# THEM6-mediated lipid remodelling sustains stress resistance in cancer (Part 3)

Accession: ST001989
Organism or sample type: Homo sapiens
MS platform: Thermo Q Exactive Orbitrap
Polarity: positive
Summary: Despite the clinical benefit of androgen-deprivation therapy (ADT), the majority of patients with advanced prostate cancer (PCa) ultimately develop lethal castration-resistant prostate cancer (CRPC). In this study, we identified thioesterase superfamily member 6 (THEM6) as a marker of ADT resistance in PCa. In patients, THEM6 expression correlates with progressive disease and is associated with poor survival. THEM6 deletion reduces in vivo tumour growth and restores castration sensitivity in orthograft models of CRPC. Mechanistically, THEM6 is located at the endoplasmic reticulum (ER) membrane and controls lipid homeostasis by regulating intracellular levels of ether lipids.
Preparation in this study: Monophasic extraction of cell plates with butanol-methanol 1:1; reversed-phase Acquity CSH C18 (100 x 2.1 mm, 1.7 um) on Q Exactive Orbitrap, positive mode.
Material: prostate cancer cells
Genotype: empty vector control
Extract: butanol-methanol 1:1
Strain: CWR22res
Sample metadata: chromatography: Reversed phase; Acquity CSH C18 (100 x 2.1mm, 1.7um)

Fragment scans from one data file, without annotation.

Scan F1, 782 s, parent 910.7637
mass_to_charge: [70.592, 79.425, 148.391, 181.322, 184.073, 208.077, 252.465, 690.410]
intensity: [33, 31, 34, 36, 100, 40, 38, 44]

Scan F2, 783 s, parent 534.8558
mass_to_charge: [50.704, 62.357, 99.832, 115.344, 128.511, 134.562, 142.948, 240.924, 248.704, 274.677, 423.629, 495.954]
intensity: [5, 5, 6, 5, 5, 5, 100, 79, 7, 7, 7, 6]

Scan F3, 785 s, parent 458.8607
mass_to_charge: [164.930, 244.895, 262.906]
intensity: [33, 12, 100]

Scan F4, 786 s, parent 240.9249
mass_to_charge: [142.948]
intensity: [100]

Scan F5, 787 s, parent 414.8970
mass_to_charge: [91.294, 120.966, 218.942]
intensity: [5, 100, 15]

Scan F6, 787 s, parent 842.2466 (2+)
mass_to_charge: [119.704, 149.186, 153.300, 155.523, 230.375, 299.060, 301.465, 355.069, 410.030, 467.408, 545.591, 1117.490]
intensity: [28, 34, 36, 32, 45, 80, 52, 100, 52, 60, 62, 78]

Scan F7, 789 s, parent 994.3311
mass_to_charge: [106.862, 114.136, 239.095, 639.471, 759.404, 781.105]
intensity: [69, 60, 100, 77, 76, 73]

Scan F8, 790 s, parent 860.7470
mass_to_charge: [63.265, 91.294, 179.410, 184.073, 232.387, 460.588, 673.221]
intensity: [10, 25, 14, 100, 12, 16, 15]

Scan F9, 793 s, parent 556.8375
mass_to_charge: [164.930, 262.906, 262.932, 348.332, 354.436, 369.213, 423.772, 446.289, 448.406]
intensity: [10, 100, 7, 5, 4, 5, 5, 5, 5]

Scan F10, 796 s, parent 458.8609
mass_to_charge: [164.929, 244.895, 262.906, 376.450]
intensity: [33, 13, 100, 4]

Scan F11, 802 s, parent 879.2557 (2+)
mass_to_charge: [127.122, 133.290, 214.130, 223.062, 285.009, 299.061, 300.061, 355.069, 356.069, 359.028, 371.099, 430.085, 637.543, 879.265, 1680.671]
intensity: [14, 12, 18, 29, 34, 54, 35, 100, 51, 36, 35, 31, 23, 31, 34]

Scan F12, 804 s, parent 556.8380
mass_to_charge: [56.062, 105.056, 164.810, 164.930, 183.872, 209.069, 262.906, 300.727, 357.009, 365.681, 398.678]
intensity: [5, 5, 4, 9, 5, 6, 100, 5, 6, 5, 5]

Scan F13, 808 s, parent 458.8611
mass_to_charge: [129.104, 164.929, 168.166, 244.896, 262.906, 273.867, 429.206]
intensity: [4, 33, 4, 10, 100, 5, 5]

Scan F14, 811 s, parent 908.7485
mass_to_charge: [72.048, 159.058, 329.815, 372.421, 483.833, 828.095]
intensity: [75, 79, 86, 90, 92, 100]

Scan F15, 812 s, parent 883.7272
mass_to_charge: [81.069, 171.998, 197.080, 198.084, 255.248, 271.274, 646.272, 688.536]
intensity: [29, 25, 100, 49, 25, 26, 34, 29]

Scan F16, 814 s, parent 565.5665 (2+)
mass_to_charge: [86.444, 153.389, 206.659, 268.298, 565.563, 632.372]
intensity: [9, 9, 11, 9, 100, 10]

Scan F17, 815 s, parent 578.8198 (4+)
mass_to_charge: [161.088, 164.929, 211.112, 239.488, 284.888, 382.864, 461.775, 582.698, 853.477, 890.536, 1530.981, 2188.757]
intensity: [6, 6, 7, 7, 33, 100, 8, 9, 11, 10, 12, 13]

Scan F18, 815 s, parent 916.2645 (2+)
mass_to_charge: [144.880, 154.376, 160.079, 160.229, 181.294, 182.900, 223.063, 261.503, 299.061, 355.068, 356.070, 359.033, 368.512, 383.495, 524.809, 650.155, 702.327, 769.208, 931.245, 969.420, 1401.050, 1634.058]
intensity: [23, 24, 30, 27, 31, 31, 38, 35, 72, 100, 62, 47, 35, 41, 55, 47, 47, 48, 54, 44, 58, 55]

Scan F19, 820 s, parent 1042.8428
mass_to_charge: [184.073, 341.164, 458.456, 582.770]
intensity: [100, 6, 7, 7]

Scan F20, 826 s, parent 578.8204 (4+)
mass_to_charge: [174.923, 226.028, 241.464, 262.089, 284.888, 323.328, 337.419, 341.857, 382.864, 856.797, 1074.399]
intensity: [4, 6, 5, 5, 21, 6, 6, 6, 100, 7, 7]

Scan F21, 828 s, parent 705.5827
mass_to_charge: [51.849, 54.273, 54.853, 82.799, 91.291, 138.248, 205.573, 705.581]
intensity: [7, 6, 5, 8, 12, 6, 9, 100]

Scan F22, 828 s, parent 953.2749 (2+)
mass_to_charge: [168.404, 188.212, 212.279, 286.790, 299.061, 355.070, 357.069, 359.029, 371.098, 373.097, 429.091, 453.237, 503.229, 819.551, 1392.088, 1571.976, 1759.792]
intensity: [20, 20, 29, 30, 56, 100, 29, 39, 31, 31, 37, 26, 32, 36, 53, 47, 38]

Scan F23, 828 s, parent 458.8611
mass_to_charge: [142.948, 164.929, 244.895, 262.906, 276.327, 301.116, 379.758]
intensity: [6, 34, 13, 100, 4, 5, 4]

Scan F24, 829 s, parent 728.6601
mass_to_charge: [67.084, 195.899, 426.323, 484.661, 519.834]
intensity: [68, 92, 100, 96, 97]

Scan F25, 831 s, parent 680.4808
mass_to_charge: [73.909, 134.070, 311.748, 495.263, 551.321, 607.388, 626.573, 663.446]
intensity: [15, 16, 18, 29, 51, 100, 17, 60]

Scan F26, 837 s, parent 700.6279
mass_to_charge: [55.964, 70.053, 89.005, 115.021, 132.916, 143.015, 150.858, 161.026, 162.881, 289.740, 315.323, 366.783, 609.633, 655.043]
intensity: [9, 12, 14, 11, 10, 100, 10, 12, 14, 11, 12, 13, 15, 12]

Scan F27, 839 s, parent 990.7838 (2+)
mass_to_charge: [167.878, 207.875, 223.062, 246.987, 267.983, 299.062, 336.520, 355.070, 356.072, 409.197, 480.127, 829.119]
intensity: [22, 24, 33, 36, 33, 37, 33, 100, 69, 30, 34, 49]

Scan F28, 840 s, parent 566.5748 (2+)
mass_to_charge: [89.236, 91.294, 106.879, 268.300, 272.370, 304.555, 340.318, 436.554, 557.568, 566.574, 630.895, 888.908]
intensity: [7, 8, 7, 14, 9, 8, 9, 9, 9, 100, 8, 10]

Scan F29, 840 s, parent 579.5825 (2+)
mass_to_charge: [91.295, 107.053, 138.196, 260.324, 268.300, 338.301, 340.319, 429.938, 570.573, 571.075, 579.581, 875.937, 1023.240]
intensity: [7, 4, 4, 4, 8, 11, 10, 5, 6, 7, 100, 6, 5]

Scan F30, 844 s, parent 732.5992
mass_to_charge: [55.018, 107.926, 120.978, 133.102, 174.988, 177.201, 192.999, 297.006, 445.281, 553.783]
intensity: [63, 35, 68, 35, 71, 34, 87, 35, 100, 38]

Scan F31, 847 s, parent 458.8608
mass_to_charge: [164.929, 244.896, 262.906]
intensity: [31, 8, 100]

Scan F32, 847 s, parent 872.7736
mass_to_charge: [111.100, 138.870, 346.674, 366.147, 382.862, 573.482, 575.499, 688.513]
intensity: [21, 21, 21, 23, 100, 54, 40, 24]

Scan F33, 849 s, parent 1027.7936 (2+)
mass_to_charge: [142.179, 242.394, 299.063, 321.006, 328.007, 345.555, 355.069, 355.482, 356.071, 359.028, 399.458, 796.846]
intensity: [28, 30, 47, 34, 35, 35, 100, 34, 60, 58, 41, 43]

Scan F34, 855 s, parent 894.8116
mass_to_charge: [169.981, 223.829, 577.516, 661.862, 726.074, 854.990]
intensity: [28, 25, 100, 38, 28, 33]

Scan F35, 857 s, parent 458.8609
mass_to_charge: [142.948, 164.929, 244.895, 262.906]
intensity: [5, 26, 9, 100]

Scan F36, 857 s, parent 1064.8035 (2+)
mass_to_charge: [258.977, 347.085, 355.070, 466.103, 602.390, 671.421, 1478.979]
intensity: [43, 47, 100, 45, 53, 63, 60]

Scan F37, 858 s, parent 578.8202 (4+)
mass_to_charge: [164.929, 178.921, 195.149, 233.406, 284.888, 359.788, 364.857, 382.863, 454.060, 901.237, 1608.083, 1657.422, 2151.138]
intensity: [6, 4, 5, 5, 21, 6, 7, 100, 6, 6, 7, 7, 9]

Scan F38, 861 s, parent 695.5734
mass_to_charge: [56.065, 60.955, 209.154, 327.228, 394.194, 423.109, 486.435, 695.565]
intensity: [21, 20, 27, 34, 32, 25, 26, 100]

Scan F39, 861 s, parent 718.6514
mass_to_charge: [56.066, 61.968, 136.988, 635.942]
intensity: [82, 64, 81, 100]

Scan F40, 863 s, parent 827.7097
mass_to_charge: [63.005, 105.016, 113.935, 286.884, 303.671, 332.136, 362.966, 410.378, 827.712]
intensity: [9, 8, 9, 9, 10, 10, 9, 10, 100]

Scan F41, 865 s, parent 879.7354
mass_to_charge: [86.957, 87.714, 91.293, 181.607, 788.037, 879.741]
intensity: [11, 10, 18, 10, 14, 100]

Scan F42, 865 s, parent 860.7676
mass_to_charge: [157.995, 197.181, 449.349, 651.588, 742.953]
intensity: [73, 77, 100, 87, 81]

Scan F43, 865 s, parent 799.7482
mass_to_charge: [79.089, 103.882, 174.864, 197.804, 524.471, 525.475, 526.478, 553.510, 554.508, 748.701]
intensity: [33, 31, 36, 33, 81, 91, 100, 48, 58, 41]

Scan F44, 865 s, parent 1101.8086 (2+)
mass_to_charge: [153.565, 154.037, 167.915, 172.041, 355.065, 649.355, 946.470, 1269.966, 2121.210]
intensity: [31, 34, 39, 35, 100, 60, 62, 76, 76]

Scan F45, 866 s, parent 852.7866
mass_to_charge: [79.076, 83.912, 300.969, 531.395, 551.492, 552.493, 553.497, 579.517]
intensity: [52, 43, 54, 47, 61, 100, 93, 84]

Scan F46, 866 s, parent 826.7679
mass_to_charge: [98.876, 103.964, 199.097, 209.783, 503.552, 552.496, 635.947, 673.228, 778.080]
intensity: [45, 44, 46, 41, 50, 100, 55, 78, 69]

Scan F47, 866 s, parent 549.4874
mass_to_charge: [76.016, 113.072, 178.902, 262.749]
intensity: [59, 72, 76, 100]

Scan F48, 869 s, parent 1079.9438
mass_to_charge: [89.547, 166.515, 170.474, 184.073, 234.883, 237.678, 285.416, 504.507]
intensity: [11, 11, 14, 100, 12, 13, 12, 14]

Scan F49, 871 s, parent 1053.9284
mass_to_charge: [87.888, 183.093, 184.073, 237.054, 241.896, 389.248, 444.987, 465.923, 534.496, 619.651, 714.025]
intensity: [8, 8, 100, 11, 8, 9, 9, 8, 9, 9, 11]

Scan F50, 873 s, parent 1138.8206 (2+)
mass_to_charge: [179.746, 355.068, 649.404, 769.924, 961.509, 1298.490, 1640.741]
intensity: [48, 100, 70, 81, 70, 88, 93]

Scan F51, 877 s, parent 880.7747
mass_to_charge: [113.918, 157.988, 169.044, 531.497, 595.459, 623.503]
intensity: [17, 20, 16, 20, 20, 100]

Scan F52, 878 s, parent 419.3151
mass_to_charge: [57.070, 71.085, 85.101, 149.023, 205.907, 236.025]
intensity: [76, 100, 83, 92, 27, 29]

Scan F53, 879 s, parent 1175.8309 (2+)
mass_to_charge: [168.408, 168.886, 188.833, 209.412, 212.534, 231.036, 238.294, 355.068, 359.029, 359.570, 672.905, 972.759, 1207.569]
intensity: [32, 39, 36, 36, 43, 42, 35, 100, 49, 53, 54, 66, 62]

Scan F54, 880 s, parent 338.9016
mass_to_charge: [84.081, 142.948]
intensity: [5, 100]

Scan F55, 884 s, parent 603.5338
mass_to_charge: [55.969, 56.064, 64.021, 102.849, 102.985, 157.014, 224.976, 565.228, 603.535]
intensity: [81, 73, 76, 73, 75, 96, 83, 94, 100]

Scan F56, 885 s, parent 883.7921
mass_to_charge: [71.086, 85.101, 318.027, 355.347, 537.526, 625.513, 626.517, 782.272]
intensity: [56, 43, 42, 44, 42, 59, 100, 41]

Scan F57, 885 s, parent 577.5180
mass_to_charge: [58.968, 88.923, 118.059, 137.132, 140.868, 261.316, 307.859, 349.397, 444.123, 542.918, 577.517]
intensity: [15, 19, 17, 19, 20, 19, 20, 19, 20, 19, 100]

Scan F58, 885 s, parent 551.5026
mass_to_charge: [181.020, 220.913, 269.978, 316.746, 350.241, 551.501]
intensity: [32, 39, 36, 35, 43, 100]

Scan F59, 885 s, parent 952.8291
mass_to_charge: [75.471, 77.219, 93.247, 110.582, 112.823, 140.301, 190.418, 247.552, 296.827, 449.987, 450.051]
intensity: [65, 71, 72, 70, 71, 79, 85, 100, 83, 88, 92]

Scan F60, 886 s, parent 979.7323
mass_to_charge: [77.915, 129.929, 136.950, 881.755]
intensity: [10, 13, 12, 100]

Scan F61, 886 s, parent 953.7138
mass_to_charge: [158.113, 366.854, 384.000, 441.210, 855.739]
intensity: [14, 14, 16, 15, 100]

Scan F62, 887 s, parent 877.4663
mass_to_charge: [95.085, 265.251, 577.517, 578.520, 603.533, 604.536]
intensity: [4, 7, 52, 100, 21, 50]

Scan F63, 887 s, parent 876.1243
mass_to_charge: [265.252, 575.495, 577.517, 603.533]
intensity: [7, 4, 100, 39]
